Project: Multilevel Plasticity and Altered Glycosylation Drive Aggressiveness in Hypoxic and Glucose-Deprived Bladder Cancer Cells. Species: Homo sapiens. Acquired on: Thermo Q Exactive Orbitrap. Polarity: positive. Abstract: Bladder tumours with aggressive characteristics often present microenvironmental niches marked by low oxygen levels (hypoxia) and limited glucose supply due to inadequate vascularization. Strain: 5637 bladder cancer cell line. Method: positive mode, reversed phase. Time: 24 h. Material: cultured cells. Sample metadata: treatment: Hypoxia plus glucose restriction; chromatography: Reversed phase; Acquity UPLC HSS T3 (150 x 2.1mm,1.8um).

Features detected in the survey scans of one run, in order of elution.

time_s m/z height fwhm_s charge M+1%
830 512.4755 7.1e4 116 - -
830 136.0086 6.9e4 11 - -
830 242.2841 6.4e4 61 - -
830 84.5089 6.3e4 27 - -
830 177.1023 6.2e4 216 - -
830 447.3468 6.2e4 21 - -
830 616.5121 5.8e4 29 - -
831 529.5003 7.5e4 103 - -
831 689.5573 7.5e4 140 - -
831 302.1443 6.3e4 63 - -
831 130.1194 5.7e4 83 - -
831 486.5038 4.9e4 24 - -
831 627.5316 4.4e4 9 - -
833 571.4291 8.7e4 8 - -
833 174.1197 5.4e4 12 - -
833 161.1324 4.9e4 63 - -
833 536.5186 4.7e4 8 - -
834 509.4915 4.9e4 15 - -
834 590.5853 4.8e4 19 - -
835 136.0051 2.4e5 8 - -
835 136.0393 1.7e5 12 - -
835 790.5711 7.7e4 65 - -
835 103.0951 6.3e4 107 - -
835 904.5870 5.2e4 37 - -
837 583.5452 6.3e4 106 - -
837 110.0604 6.1e4 126 - -
837 560.5473 5.2e4 19 - -
837 151.0368 5.1e4 23 - -
837 86.0607 5.0e4 33 - -
837 472.3936 4.6e4 12 - -
838 130.1673 1.0e5 47 - -
838 114.0983 8.0e4 32 - -
838 149.9882 6.3e4 142 - -
838 770.5664 6.0e4 60 - -
838 174.0661 5.8e4 23 - -
838 207.1590 4.9e4 8 - -
838 114.0590 4.6e4 19 - -
839 689.1973 8.8e4 164 - -
839 527.4032 7.1e4 7 - -
839 149.0599 5.9e4 61 - -
